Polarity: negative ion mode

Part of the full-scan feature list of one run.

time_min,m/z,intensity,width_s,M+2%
17.45,116.794,4.1e0,7,-
17.46,201.859,1.9e1,13,-
17.46,176.843,1.5e1,15,-
17.46,425.104,1.5e1,15,-
17.46,118.925,1.1e1,11,-
17.46,685.204,7.1e0,7,-
17.48,697.523,3.0e0,11,-
17.50,637.153,1.6e1,9,-
17.50,518.133,7.1e0,7,-
17.52,180.844,1.0e1,11,-
17.52,695.559,8.5e0,11,-
17.52,1002.250,8.1e0,11,-
17.52,811.192,6.6e0,4,-
17.53,144.882,2.0e1,4,-
17.53,158.892,9.1e0,10,-
17.53,258.979,6.1e0,5,-
17.53,218.828,5.1e0,7,-
17.55,102.936,1.0e1,13,-
17.57,265.153,7.8e0,14,-
17.57,653.526,7.1e0,6,-
17.57,164.891,5.1e0,10,-
17.58,142.887,1.4e1,13,-
17.58,495.446,7.1e0,6,-
17.62,294.183,1.4e1,23,-
17.62,637.160,1.0e1,8,-
17.63,144.923,1.7e1,6,-
17.65,342.875,5.3e0,6,-
17.67,805.213,9.1e0,11,-
17.69,182.989,2.3e1,10,-
17.69,762.853,1.8e1,6,-
17.70,792.863,1.8e1,4,-
17.70,626.882,1.7e1,6,-
17.70,789.218,1.4e1,7,-
17.70,278.991,8.1e0,9,-
17.72,129.978,1.7e1,8,-
17.72,830.846,1.1e1,7,-
17.72,333.939,1.1e1,7,-
17.72,735.164,1.1e1,12,-
17.74,180.973,2.5e1,7,-
17.74,293.821,2.4e1,7,-
17.74,167.877,2.0e1,5,-
17.74,808.833,1.8e1,5,-
17.75,162.898,1.4e1,5,-
17.84,190.889,2.3e1,7,-
17.91,278.854,2.0e1,9,-
17.92,422.797,2.5e1,5,-
17.96,845.511,2.2e1,7,-
17.96,235.927,2.2e1,5,-
17.96,711.551,2.0e1,9,-
17.96,426.772,1.9e1,8,-
17.97,831.506,2.0e1,10,-
17.97,202.913,1.6e1,5,-
17.99,833.492,2.2e1,7,-
18.01,498.722,2.3e1,6,-
18.01,604.580,1.7e1,7,-
18.03,872.457,1.7e1,8,-
18.04,187.892,1.5e1,20,-
18.06,290.798,2.0e1,8,-
18.09,554.601,2.3e1,10,-
18.09,145.903,2.1e1,7,-
18.09,148.902,2.0e1,42,-
18.09,233.821,1.7e1,14,-
18.09,322.751,1.3e1,5,-
18.09,430.646,1.3e1,18,-
18.09,246.808,1.2e1,10,-
18.11,445.677,1.9e1,9,-
18.11,418.741,1.8e1,9,-
18.11,318.756,1.8e1,7,-
18.11,321.749,1.5e1,18,-
18.13,612.623,1.7e1,8,-
18.13,563.619,1.4e1,8,-
18.15,404.711,2.1e1,12,-
18.15,671.554,2.0e1,8,-
18.15,391.710,1.9e1,9,-
18.15,596.558,1.9e1,9,-
18.15,365.715,1.7e1,12,-
18.15,615.715,1.5e1,4,-
18.16,188.887,2.0e1,16,-
18.16,502.616,1.4e1,12,-
18.18,298.793,1.8e1,10,-
18.18,122.972,1.3e1,8,-
18.20,355.717,2.1e1,5,-
18.20,145.900,2.1e1,17,-
18.20,608.633,1.5e1,7,-
18.21,357.718,2.3e1,9,-
18.21,354.731,1.3e1,10,-
18.23,450.686,2.2e1,7,-
18.23,392.832,1.9e1,7,-
18.23,296.786,1.6e1,12,-
18.23,512.621,1.6e1,9,-
18.23,260.819,1.5e1,6,-
18.25,299.792,2.4e1,19,-
18.25,593.576,1.9e1,5,-
18.26,379.725,1.2e1,9,-
18.26,184.888,1.1e1,14,-
18.26,166.895,1.0e1,12,-
18.26,682.493,8.8e0,7,-
18.28,421.733,1.6e1,9,-
18.28,357.710,1.6e1,14,-
18.30,358.726,2.0e1,11,-
